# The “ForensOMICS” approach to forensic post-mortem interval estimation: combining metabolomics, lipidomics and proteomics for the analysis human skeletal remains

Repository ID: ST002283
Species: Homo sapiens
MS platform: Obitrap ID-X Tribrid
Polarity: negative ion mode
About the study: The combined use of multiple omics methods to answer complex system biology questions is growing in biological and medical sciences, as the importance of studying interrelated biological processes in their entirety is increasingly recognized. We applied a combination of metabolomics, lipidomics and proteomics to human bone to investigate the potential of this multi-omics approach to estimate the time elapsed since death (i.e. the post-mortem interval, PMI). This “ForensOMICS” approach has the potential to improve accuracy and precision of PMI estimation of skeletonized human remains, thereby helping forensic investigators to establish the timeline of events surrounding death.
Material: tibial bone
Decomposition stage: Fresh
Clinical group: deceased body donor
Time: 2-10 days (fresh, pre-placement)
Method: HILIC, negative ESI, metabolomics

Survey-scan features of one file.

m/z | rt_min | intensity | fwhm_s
895.648 | 8.26 | 3.3e4 | 5
769.579 | 8.26 | 3.3e4 | 7
916.655 | 8.26 | 3.1e4 | 6
795.558 | 8.27 | 7.1e4 | 4
873.564 | 8.27 | 3.8e4 | 5
805.578 | 8.28 | 1.5e5 | 4
965.615 | 8.29 | 1.3e5 | 5
899.634 | 8.29 | 8.6e4 | 5
959.597 | 8.29 | 7.5e4 | 4
853.597 | 8.29 | 3.8e4 | 10
710.563 | 8.29 | 3.6e4 | 5
756.545 | 8.29 | 3.6e4 | 24
1038.725 | 8.29 | 3.5e4 | 12
1049.738 | 8.29 | 3.2e4 | 5
821.612 | 8.30 | 1.5e5 | 17
375.256 | 8.30 | 3.1e4 | 40
843.593 | 8.31 | 6.9e4 | 5
1027.585 | 8.31 | 4.0e4 | 5
488.321 | 8.31 | 3.5e4 | 8
835.590 | 8.32 | 1.4e5 | 4
530.368 | 8.32 | 1.4e5 | 33
793.597 | 8.32 | 1.3e5 | 5
900.588 | 8.32 | 1.3e5 | 5
821.570 | 8.32 | 8.4e4 | 6
743.599 | 8.32 | 8.4e4 | 6
1007.587 | 8.32 | 7.7e4 | 5
861.583 | 8.32 | 7.0e4 | 4
802.584 | 8.32 | 6.2e4 | 20
967.567 | 8.32 | 5.9e4 | 5
757.559 | 8.32 | 3.1e4 | 12
948.657 | 8.32 | 3.0e4 | 3
899.581 | 8.33 | 1.2e5 | 6
933.583 | 8.33 | 1.2e5 | 6
799.584 | 8.33 | 1.1e5 | 6
893.564 | 8.33 | 8.5e4 | 6
1062.742 | 8.33 | 6.5e4 | 4
1168.922 | 8.33 | 5.7e4 | 3
1069.557 | 8.33 | 3.6e4 | 5
962.556 | 8.33 | 3.3e4 | 6
1029.538 | 8.33 | 3.2e4 | 4
847.627 | 8.34 | 1.2e5 | 9
1095.880 | 8.34 | 9.6e4 | 6
1001.569 | 8.34 | 6.3e4 | 6
926.653 | 8.34 | 6.1e4 | 6
535.383 | 8.34 | 4.6e4 | 14
987.619 | 8.34 | 4.4e4 | 4
1167.919 | 8.34 | 4.0e4 | 13
983.602 | 8.35 | 4.2e4 | 3
873.650 | 8.35 | 4.0e4 | 9
840.470 | 8.35 | 3.7e4 | 26
981.600 | 8.36 | 6.2e4 | 5
1127.604 | 8.36 | 6.0e4 | 5
1121.588 | 8.36 | 5.7e4 | 6
520.391 | 8.36 | 3.8e4 | 26
904.655 | 8.36 | 3.1e4 | 10
862.776 | 8.36 | 3.0e4 | 5
1059.618 | 8.37 | 1.2e5 | 6
913.611 | 8.37 | 1.2e5 | 8
1053.600 | 8.37 | 1.0e5 | 6
592.529 | 8.37 | 5.7e4 | 6
827.599 | 8.37 | 3.9e4 | 3
1049.589 | 8.37 | 3.1e4 | 5
847.655 | 8.38 | 1.3e5 | 5
907.621 | 8.38 | 7.0e4 | 5
1189.574 | 8.38 | 3.7e4 | 4
974.670 | 8.38 | 3.1e4 | 5
905.629 | 8.38 | 2.9e4 | 8
846.631 | 8.39 | 1.5e5 | 8
925.596 | 8.39 | 8.8e4 | 6
1101.588 | 8.39 | 3.0e4 | 6
1033.603 | 8.40 | 7.1e4 | 6
1193.934 | 8.40 | 4.9e4 | 5
1095.572 | 8.40 | 4.3e4 | 5
545.313 | 8.40 | 4.3e4 | 47
813.604 | 8.40 | 3.9e4 | 3
612.388 | 8.40 | 3.4e4 | 34
987.565 | 8.40 | 3.1e4 | 3
955.586 | 8.40 | 3.0e4 | 12
917.706 | 8.41 | 1.5e5 | 5
688.390 | 8.41 | 1.4e5 | 91
819.612 | 8.41 | 1.3e5 | 6
655.495 | 8.41 | 1.2e5 | 6
686.426 | 8.41 | 1.1e5 | 78
1060.732 | 8.41 | 9.8e4 | 30
600.374 | 8.41 | 7.3e4 | 44
511.174 | 8.41 | 7.1e4 | 20
1027.585 | 8.41 | 6.5e4 | 5
531.371 | 8.41 | 5.2e4 | 30
719.567 | 8.41 | 5.2e4 | 15
831.559 | 8.41 | 4.9e4 | 6
844.632 | 8.41 | 4.4e4 | 15
1088.756 | 8.41 | 4.3e4 | 5
937.628 | 8.41 | 4.0e4 | 19
982.604 | 8.41 | 3.4e4 | 5
872.652 | 8.41 | 3.2e4 | 5
417.285 | 8.41 | 3.2e4 | 18
1072.734 | 8.41 | 3.1e4 | 27
841.652 | 8.41 | 3.1e4 | 3
959.598 | 8.42 | 1.1e5 | 5
769.616 | 8.42 | 1.0e5 | 6
